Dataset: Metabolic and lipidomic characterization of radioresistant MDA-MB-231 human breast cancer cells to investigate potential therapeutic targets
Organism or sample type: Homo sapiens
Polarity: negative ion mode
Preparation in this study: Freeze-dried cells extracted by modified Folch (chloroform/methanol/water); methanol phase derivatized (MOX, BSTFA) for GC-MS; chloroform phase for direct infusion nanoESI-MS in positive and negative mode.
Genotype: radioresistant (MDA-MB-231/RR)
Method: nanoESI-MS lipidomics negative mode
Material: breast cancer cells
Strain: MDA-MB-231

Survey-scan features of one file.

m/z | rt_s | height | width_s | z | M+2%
590.1 | 10 | 5.9e3 | 9 | - | -
556.8 | 10 | 5.2e3 | 8 | - | -
863.6 | 10 | 4.5e3 | 5 | - | -
556.3 | 10 | 3.8e3 | 4 | - | -
883.6 | 10 | 3.5e3 | 3 | - | -
666.2 | 10 | 3.2e3 | 5 | - | -
816.5 | 10 | 2.7e3 | 6 | - | -
776.3 | 10 | 2.7e3 | 7 | - | -
1087.1 | 10 | 2.5e3 | 4 | - | -
812.5 | 10 | 2.5e3 | 8 | - | -
561.6 | 11 | 5.1e3 | 1 | - | -
631.1 | 11 | 4.9e3 | 3 | - | -
591.0 | 11 | 3.8e3 | 10 | - | -
633.8 | 11 | 3.1e3 | 5 | - | -
606.4 | 11 | 5.2e3 | 5 | - | -
722.5 | 11 | 4.4e3 | 3 | - | -
510.6 | 11 | 4.1e3 | 3 | - | -
784.3 | 11 | 3.8e3 | 1 | - | -
616.8 | 11 | 3.6e3 | 11 | - | -
844.4 | 11 | 3.0e3 | 4 | - | -
599.7 | 11 | 2.8e3 | 3 | - | -
693.5 | 11 | 2.5e3 | 4 | - | -
558.7 | 11 | 6.8e3 | 1 | - | -
784.8 | 11 | 5.0e3 | 6 | - | -
580.5 | 11 | 4.6e3 | 17 | - | -
722.4 | 11 | 3.9e3 | 2 | - | -
783.6 | 11 | 4.2e3 | 3 | - | -
838.4 | 11 | 3.0e3 | 2 | - | -
1012.5 | 11 | 3.0e3 | 11 | - | -
1059.3 | 11 | 2.6e3 | 7 | - | -
621.9 | 11 | 2.4e3 | 6 | - | -
886.6 | 11 | 6.6e3 | 8 | - | -
783.9 | 11 | 5.1e3 | 11 | - | -
615.6 | 11 | 4.9e3 | 7 | - | -
805.5 | 11 | 4.0e3 | 5 | - | -
579.2 | 11 | 3.9e3 | 7 | - | -
552.2 | 11 | 3.8e3 | 9 | - | -
551.8 | 11 | 3.4e3 | 5 | - | -
744.6 | 11 | 3.4e3 | 7 | - | -
626.1 | 11 | 3.0e3 | 6 | - | -
835.1 | 11 | 2.8e3 | 2 | - | -
767.5 | 11 | 2.8e3 | 8 | - | -
887.7 | 11 | 6.4e3 | 4 | - | -
885.1 | 11 | 5.2e3 | 1 | - | -
567.2 | 11 | 4.8e3 | 1 | - | -
719.6 | 11 | 4.5e3 | 5 | - | -
540.1 | 11 | 3.0e3 | 4 | - | -
775.9 | 11 | 2.8e3 | 1 | - | -
637.6 | 11 | 2.7e3 | 5 | - | -
809.8 | 11 | 4.2e3 | 5 | - | -
775.5 | 11 | 4.1e3 | 3 | - | -
1065.8 | 11 | 3.6e3 | 11 | - | -
600.4 | 11 | 3.2e3 | 4 | - | -
819.1 | 11 | 2.6e3 | 1 | - | -
532.6 | 11 | 2.6e3 | 6 | - | -
811.2 | 11 | 2.8e3 | 4 | 1 | -
1054.5 | 11 | 2.4e3 | 4 | - | -
509.1 | 12 | 6.2e3 | 9 | - | -
761.6 | 12 | 5.6e3 | 1 | - | -
775.5 | 12 | 3.9e3 | 4 | - | -
633.3 | 12 | 3.8e3 | 6 | - | -
809.9 | 12 | 3.7e3 | 7 | - | -
911.6 | 12 | 2.7e3 | 7 | - | -
508.2 | 12 | 2.6e3 | 7 | - | -
790.5 | 12 | 4.9e3 | 1 | 1 | -
838.6 | 12 | 2.6e3 | 3 | - | -
830.7 | 12 | 2.4e3 | 12 | - | -
846.4 | 12 | 2.4e3 | 2 | - | -
582.1 | 12 | 5.6e3 | 7 | - | -
718.6 | 12 | 5.5e3 | 3 | - | -
614.0 | 12 | 4.5e3 | 3 | - | -
810.3 | 12 | 4.4e3 | 3 | - | -
593.1 | 12 | 3.9e3 | 8 | - | -
1040.7 | 12 | 3.8e3 | 11 | - | -
551.2 | 12 | 3.3e3 | 3 | - | -
1062.4 | 12 | 3.3e3 | 1 | - | -
774.3 | 12 | 3.0e3 | 2 | - | -
605.8 | 12 | 3.0e3 | 3 | - | -
764.6 | 12 | 2.8e3 | 1 | - | -
748.5 | 12 | 6.6e3 | 6 | 1 | -
863.6 | 12 | 6.5e3 | 4 | - | -
611.8 | 12 | 4.9e3 | 1 | - | -
508.7 | 12 | 4.0e3 | 1 | - | -
818.0 | 12 | 3.5e3 | 2 | - | -
575.5 | 12 | 3.3e3 | 1 | - | -
507.2 | 12 | 2.8e3 | 6 | - | -
644.1 | 12 | 2.5e3 | 4 | - | -
556.9 | 12 | 6.2e3 | 8 | - | -
745.5 | 12 | 3.9e3 | 2 | - | -
598.0 | 12 | 3.9e3 | 6 | - | -
556.3 | 12 | 3.5e3 | 2 | - | -
581.2 | 12 | 3.4e3 | 5 | - | -
1061.5 | 12 | 2.5e3 | 6 | - | -
591.6 | 12 | 2.5e3 | 1 | - | -
772.5 | 12 | 2.4e3 | 8 | - | -
790.4 | 12 | 6.0e3 | 6 | - | -
819.5 | 12 | 4.2e3 | 6 | - | -
550.3 | 12 | 3.6e3 | 3 | - | -
864.7 | 12 | 3.8e3 | 2 | 1 | -
816.4 | 12 | 3.7e3 | 2 | - | -
783.5 | 12 | 3.7e3 | 4 | - | -
810.7 | 12 | 3.5e3 | 5 | 1 | -
634.1 | 12 | 3.4e3 | 9 | - | -
1063.2 | 12 | 3.3e3 | 7 | - | -
773.6 | 12 | 3.2e3 | 8 | - | -
862.6 | 12 | 3.1e3 | 3 | - | -
762.7 | 12 | 2.4e3 | 4 | - | -
750.5 | 12 | 4.3e3 | 7 | - | -
1038.6 | 12 | 3.2e3 | 6 | - | -
693.5 | 12 | 3.0e3 | 3 | - | -
548.1 | 12 | 2.6e3 | 6 | - | -
1064.7 | 13 | 3.6e3 | 14 | - | -
1014.5 | 13 | 3.6e3 | 12 | 1 | -
569.3 | 13 | 2.6e3 | 4 | - | -
1059.4 | 13 | 2.6e3 | 6 | 1 | -
835.1 | 13 | 2.6e3 | 1 | - | -
835.5 | 13 | 4.8e3 | 6 | - | -
831.8 | 13 | 3.7e3 | 6 | - | -
596.9 | 13 | 3.3e3 | 4 | - | -
1058.3 | 13 | 2.4e3 | 3 | - | -
818.6 | 13 | 4.8e3 | 1 | - | -
774.4 | 13 | 3.9e3 | 4 | - | -
757.8 | 13 | 3.9e3 | 2 | - | -
776.6 | 13 | 3.7e3 | 7 | - | -
1066.8 | 13 | 3.7e3 | 3 | - | -
883.5 | 13 | 3.5e3 | 3 | - | -
774.5 | 13 | 3.5e3 | 8 | - | -
1060.8 | 13 | 2.7e3 | 8 | - | -
568.1 | 13 | 6.8e3 | 8 | - | -
588.1 | 13 | 5.8e3 | 9 | - | -
721.6 | 13 | 3.9e3 | 5 | - | -
888.6 | 13 | 3.8e3 | 9 | - | -
1061.9 | 13 | 3.5e3 | 8 | 1 | -
604.9 | 13 | 3.1e3 | 8 | - | -
1036.5 | 13 | 2.6e3 | 2 | - | -
886.7 | 13 | 5.5e3 | 3 | - | -
576.2 | 13 | 4.9e3 | 10 | - | -
1040.6 | 13 | 3.7e3 | 4 | - | -
588.7 | 13 | 3.4e3 | 2 | - | -
792.4 | 13 | 3.2e3 | 5 | - | -
560.6 | 13 | 5.6e3 | 1 | - | -
766.5 | 13 | 4.7e3 | 5 | - | -
630.7 | 13 | 4.6e3 | 6 | - | -
1066.5 | 13 | 3.8e3 | 14 | 1 | -
764.4 | 13 | 3.5e3 | 3 | - | -
746.5 | 13 | 3.0e3 | 11 | - | -
510.5 | 13 | 2.8e3 | 1 | - | -
1061.1 | 13 | 2.8e3 | 8 | - | -
708.3 | 13 | 2.7e3 | 1 | - | -
599.5 | 13 | 2.6e3 | 2 | - | -
608.2 | 13 | 6.9e3 | 7 | - | -
557.3 | 13 | 6.2e3 | 1 | - | -
748.6 | 13 | 5.7e3 | 7 | 1 | -
539.3 | 13 | 4.8e3 | 1 | - | -
592.3 | 13 | 4.4e3 | 1 | - | -
833.6 | 13 | 3.5e3 | 9 | - | -
844.5 | 13 | 3.3e3 | 4 | 1 | -
511.1 | 13 | 5.3e3 | 7 | - | -
595.3 | 13 | 5.0e3 | 7 | - | -
567.8 | 13 | 3.0e3 | 1 | - | -
623.4 | 13 | 2.8e3 | 4 | - | -
1042.5 | 13 | 2.7e3 | 3 | - | -
636.8 | 13 | 2.7e3 | 8 | - | -
718.5 | 14 | 6.7e3 | 6 | 1 | -
613.9 | 14 | 4.7e3 | 9 | - | -
861.6 | 14 | 3.7e3 | 6 | - | -
534.2 | 14 | 3.7e3 | 2 | - | -
579.1 | 14 | 3.5e3 | 5 | - | -
634.9 | 14 | 3.3e3 | 10 | - | -
580.6 | 14 | 2.6e3 | 1 | - | -
592.2 | 14 | 6.4e3 | 9 | - | -
558.1 | 14 | 5.0e3 | 4 | - | -
810.4 | 14 | 4.7e3 | 2 | - | -
805.5 | 14 | 4.1e3 | 7 | - | -
819.4 | 14 | 4.0e3 | 4 | 1 | -
1060.5 | 14 | 3.9e3 | 3 | - | -
1065.9 | 14 | 3.6e3 | 22 | - | -
764.5 | 14 | 3.3e3 | 4 | 1 | -
618.1 | 14 | 3.0e3 | 8 | - | -
819.2 | 14 | 2.9e3 | 3 | - | -
628.0 | 14 | 2.8e3 | 10 | - | -
1011.4 | 14 | 2.5e3 | 2 | - | -
596.1 | 14 | 6.6e3 | 3 | - | -
790.4 | 14 | 5.7e3 | 5 | 1 | -
757.8 | 14 | 4.4e3 | 8 | - | -
762.3 | 14 | 4.3e3 | 3 | - | -
551.4 | 14 | 4.0e3 | 2 | - | -
721.5 | 14 | 3.6e3 | 5 | - | -
1089.6 | 14 | 3.1e3 | 2 | - | -
1012.5 | 14 | 3.0e3 | 11 | - | -
1040.0 | 14 | 3.0e3 | 3 | - | -
1039.3 | 14 | 2.6e3 | 3 | - | -
616.0 | 14 | 6.6e3 | 8 | - | -
718.7 | 14 | 5.9e3 | 2 | 1 | -
632.1 | 14 | 4.6e3 | 7 | - | -
835.6 | 14 | 4.4e3 | 5 | 1 | -
551.1 | 14 | 4.4e3 | 5 | - | -
750.6 | 14 | 4.1e3 | 3 | - | -
832.4 | 14 | 3.7e3 | 6 | - | -
578.6 | 14 | 3.5e3 | 1 | - | -
866.5 | 14 | 2.9e3 | 10 | - | -
642.0 | 14 | 2.8e3 | 14 | - | -
1037.5 | 14 | 2.8e3 | 8 | - | -
638.0 | 14 | 2.7e3 | 15 | - | -
638.6 | 14 | 2.7e3 | 8 | - | -
666.3 | 14 | 2.6e3 | 1 | - | -
540.1 | 14 | 3.6e3 | 4 | - | -
766.4 | 14 | 3.2e3 | 4 | - | -
745.7 | 14 | 3.0e3 | 3 | - | -
1069.5 | 14 | 2.6e3 | 2 | 1 | -
1065.1 | 14 | 3.5e3 | 9 | - | -
836.3 | 14 | 3.5e3 | 4 | - | -
1040.2 | 14 | 2.8e3 | 2 | - | -
648.4 | 14 | 2.7e3 | 1 | - | -
1013.3 | 14 | 2.4e3 | 10 | - | -
582.4 | 14 | 6.1e3 | 2 | - | -
816.4 | 14 | 2.9e3 | 4 | - | -
591.8 | 14 | 4.9e3 | 2 | - | -
600.0 | 14 | 4.2e3 | 8 | - | -
1087.7 | 14 | 3.4e3 | 3 | - | -
1059.6 | 14 | 3.3e3 | 1 | - | -
1063.4 | 14 | 3.2e3 | 12 | 1 | -
624.2 | 14 | 2.9e3 | 2 | - | -
605.8 | 14 | 2.6e3 | 4 | - | -
605.7 | 14 | 2.6e3 | 2 | - | -
1061.5 | 14 | 2.5e3 | 7 | - | -
534.2 | 15 | 5.1e3 | 3 | - | -
550.9 | 15 | 4.0e3 | 3 | - | -
575.4 | 15 | 3.2e3 | 7 | - | -
508.5 | 15 | 3.1e3 | 3 | - | -
569.1 | 15 | 2.9e3 | 6 | - | -
656.1 | 15 | 2.8e3 | 9 | - | -
1059.8 | 15 | 2.5e3 | 11 | - | -
508.9 | 15 | 6.6e3 | 6 | - | -
760.7 | 15 | 6.1e3 | 1 | - | -
640.2 | 15 | 3.3e3 | 7 | - | -
618.3 | 15 | 3.1e3 | 7 | - | -
551.8 | 15 | 3.1e3 | 5 | - | -
721.7 | 15 | 2.7e3 | 1 | - | -
1053.2 | 15 | 2.7e3 | 1 | - | -
556.2 | 15 | 2.6e3 | 4 | - | -
511.7 | 15 | 2.6e3 | 3 | - | -
1015.2 | 15 | 2.5e3 | 5 | - | -
818.4 | 15 | 6.1e3 | 7 | - | -
887.8 | 15 | 5.7e3 | 1 | 1 | -
589.0 | 15 | 4.7e3 | 7 | - | -
805.8 | 15 | 4.3e3 | 15 | - | -
749.6 | 15 | 4.1e3 | 8 | - | -
630.9 | 15 | 3.9e3 | 9 | - | -
510.1 | 15 | 3.8e3 | 10 | - | -
838.4 | 15 | 2.6e3 | 7 | - | -
804.6 | 15 | 2.6e3 | 3 | - | -
609.7 | 15 | 6.1e3 | 5 | - | -
560.5 | 15 | 5.1e3 | 1 | - | -
615.2 | 15 | 4.0e3 | 5 | - | -
1088.7 | 15 | 3.0e3 | 1 | 1 | -
623.0 | 15 | 3.2e3 | 18 | - | -
863.6 | 15 | 5.0e3 | 5 | - | -
766.6 | 15 | 4.5e3 | 4 | - | -
693.5 | 15 | 3.7e3 | 3 | - | -
614.6 | 15 | 3.6e3 | 5 | - | -
604.6 | 15 | 2.6e3 | 2 | - | -
567.1 | 15 | 5.5e3 | 6 | - | -
758.5 | 15 | 5.0e3 | 13 | - | -
511.1 | 15 | 4.6e3 | 4 | - | -
809.7 | 15 | 3.9e3 | 5 | - | -
1042.4 | 15 | 3.2e3 | 8 | - | -
666.1 | 15 | 3.1e3 | 7 | 1 | -
599.0 | 15 | 2.8e3 | 11 | - | -
1095.8 | 15 | 2.7e3 | 5 | - | -
595.7 | 15 | 3.6e3 | 10 | - | -
548.9 | 15 | 3.5e3 | 8 | - | -
577.3 | 15 | 3.5e3 | 6 | - | -
883.5 | 15 | 3.0e3 | 4 | 1 | -
837.4 | 15 | 2.6e3 | 10 | - | -
1036.5 | 15 | 2.6e3 | 1 | - | -
865.5 | 15 | 2.6e3 | 10 | - | -
887.5 | 16 | 6.1e3 | 5 | - | -
615.9 | 16 | 5.9e3 | 7 | - | -
576.0 | 16 | 5.4e3 | 2 | - | -
805.3 | 16 | 3.6e3 | 4 | - | -
1012.7 | 16 | 3.5e3 | 4 | - | -
589.6 | 16 | 2.9e3 | 4 | - | -
1036.2 | 16 | 2.6e3 | 3 | - | -
523.4 | 16 | 2.5e3 | 3 | - | -
539.1 | 16 | 6.7e3 | 5 | 1 | -
761.2 | 16 | 6.6e3 | 19 | - | -
607.4 | 16 | 5.7e3 | 2 | - | -
614.2 | 16 | 4.5e3 | 4 | - | -
1041.7 | 16 | 4.1e3 | 2 | - | -
581.6 | 16 | 2.9e3 | 6 | - | -
1085.3 | 16 | 2.8e3 | 2 | - | -
1037.8 | 16 | 2.7e3 | 11 | - | -
509.4 | 16 | 5.4e3 | 1 | - | -
611.7 | 16 | 5.2e3 | 3 | - | -
887.3 | 16 | 5.1e3 | 1 | - | -
580.0 | 16 | 3.9e3 | 3 | - | -
533.1 | 16 | 3.9e3 | 8 | - | -
1038.9 | 16 | 3.4e3 | 13 | 1 | -
1014.1 | 16 | 3.3e3 | 3 | - | -
626.3 | 16 | 3.0e3 | 5 | - | -
507.1 | 16 | 2.5e3 | 1 | - | -
1037.7 | 16 | 2.5e3 | 3 | - | -
509.2 | 16 | 6.4e3 | 8 | - | -
601.0 | 16 | 3.5e3 | 7 | - | -
820.5 | 16 | 3.4e3 | 1 | - | -
758.9 | 16 | 3.3e3 | 2 | - | -
838.5 | 16 | 3.3e3 | 7 | - | -
791.4 | 16 | 3.0e3 | 5 | - | -
844.3 | 16 | 2.8e3 | 5 | 1 | -
818.5 | 16 | 5.8e3 | 3 | - | -
589.1 | 16 | 5.1e3 | 4 | - | -
789.8 | 16 | 4.5e3 | 1 | - | -
819.8 | 16 | 3.9e3 | 1 | - | -
693.6 | 16 | 3.6e3 | 2 | 1 | -
775.6 | 16 | 3.9e3 | 6 | - | -
791.5 | 16 | 3.6e3 | 5 | 1 | -
792.4 | 16 | 3.4e3 | 5 | - | -
550.5 | 16 | 3.4e3 | 1 | - | -
580.8 | 16 | 2.9e3 | 1 | - | -
1086.5 | 16 | 2.8e3 | 7 | - | -
628.1 | 16 | 2.5e3 | 9 | - | -
577.9 | 16 | 6.6e3 | 8 | - | -
538.1 | 16 | 5.5e3 | 8 | - | -
566.9 | 16 | 5.5e3 | 8 | - | -
750.3 | 16 | 3.9e3 | 1 | - | -
722.6 | 16 | 3.6e3 | 7 | 1 | -
597.0 | 16 | 3.2e3 | 3 | - | -
746.6 | 16 | 3.1e3 | 3 | - | -
720.7 | 16 | 2.9e3 | 4 | - | -
1088.7 | 16 | 2.5e3 | 2 | - | -
558.4 | 17 | 6.3e3 | 7 | - | -
806.2 | 17 | 3.3e3 | 4 | - | -
818.1 | 17 | 3.1e3 | 1 | - | -
623.7 | 17 | 3.0e3 | 25 | - | -
836.0 | 17 | 2.9e3 | 2 | - | -
744.6 | 17 | 2.9e3 | 6 | - | -
1069.5 | 17 | 2.4e3 | 3 | - | -
590.2 | 17 | 6.2e3 | 6 | - | -
758.9 | 17 | 4.1e3 | 4 | - | -
834.4 | 17 | 4.0e3 | 15 | - | -
549.8 | 17 | 3.4e3 | 4 | - | -
865.4 | 17 | 3.1e3 | 8 | - | -
641.1 | 17 | 3.1e3 | 14 | - | -
888.6 | 17 | 3.1e3 | 4 | 1 | -
625.9 | 17 | 3.0e3 | 4 | - | -
1036.8 | 17 | 2.7e3 | 6 | - | -
1053.7 | 17 | 2.6e3 | 3 | - | -
568.2 | 17 | 5.8e3 | 5 | - | -
591.1 | 17 | 4.2e3 | 5 | - | -
767.5 | 17 | 3.3e3 | 1 | - | -
1066.7 | 17 | 3.0e3 | 4 | - | -
811.3 | 17 | 2.9e3 | 5 | - | -
986.5 | 17 | 2.5e3 | 4 | - | -
577.3 | 17 | 4.2e3 | 10 | - | -
576.4 | 17 | 4.1e3 | 1 | - | -
1084.4 | 17 | 3.4e3 | 5 | - | -
1060.5 | 17 | 2.4e3 | 3 | - | -
581.0 | 17 | 4.0e3 | 16 | - | -
775.6 | 17 | 4.0e3 | 3 | - | -
762.2 | 17 | 3.9e3 | 7 | - | -
628.4 | 17 | 3.0e3 | 3 | - | -
641.7 | 17 | 2.8e3 | 3 | - | -
611.2 | 17 | 5.8e3 | 1 | - | -
806.8 | 17 | 4.4e3 | 2 | - | -
809.1 | 17 | 4.3e3 | 6 | - | -
559.7 | 17 | 3.9e3 | 2 | - | -
1040.9 | 17 | 3.5e3 | 4 | - | -
522.9 | 17 | 2.6e3 | 2 | - | -
578.4 | 17 | 5.9e3 | 3 | - | -
596.2 | 17 | 5.5e3 | 8 | - | -
534.2 | 17 | 4.8e3 | 4 | - | -
810.5 | 17 | 3.8e3 | 9 | 1 | -
861.6 | 17 | 3.3e3 | 7 | - | -
1012.8 | 17 | 2.8e3 | 1 | - | -
592.4 | 18 | 5.1e3 | 1 | - | -
614.8 | 18 | 4.3e3 | 7 | - | -
761.9 | 18 | 4.0e3 | 3 | - | -
556.3 | 18 | 4.0e3 | 2 | - | -
722.7 | 18 | 3.6e3 | 1 | - | -
844.5 | 18 | 3.1e3 | 3 | - | -
637.0 | 18 | 3.1e3 | 17 | - | -
913.6 | 18 | 2.6e3 | 3 | - | -
868.4 | 18 | 2.5e3 | 1 | - | -
590.1 | 18 | 6.1e3 | 4 | - | -
576.1 | 18 | 5.0e3 | 6 | - | -
806.0 | 18 | 4.5e3 | 19 | - | -
634.2 | 18 | 3.8e3 | 7 | - | -
579.1 | 18 | 3.7e3 | 6 | - | -
550.4 | 18 | 3.5e3 | 1 | - | -
722.6 | 18 | 3.4e3 | 8 | - | -
635.9 | 18 | 3.3e3 | 5 | - | -
622.2 | 18 | 2.9e3 | 5 | - | -
639.7 | 18 | 2.6e3 | 2 | - | -
553.1 | 18 | 2.4e3 | 4 | - | -
538.1 | 18 | 6.6e3 | 17 | - | -
630.9 | 18 | 4.7e3 | 10 | - | -
539.5 | 18 | 4.4e3 | 1 | - | -
591.0 | 18 | 4.0e3 | 8 | - | -
716.5 | 18 | 3.7e3 | 7 | - | -
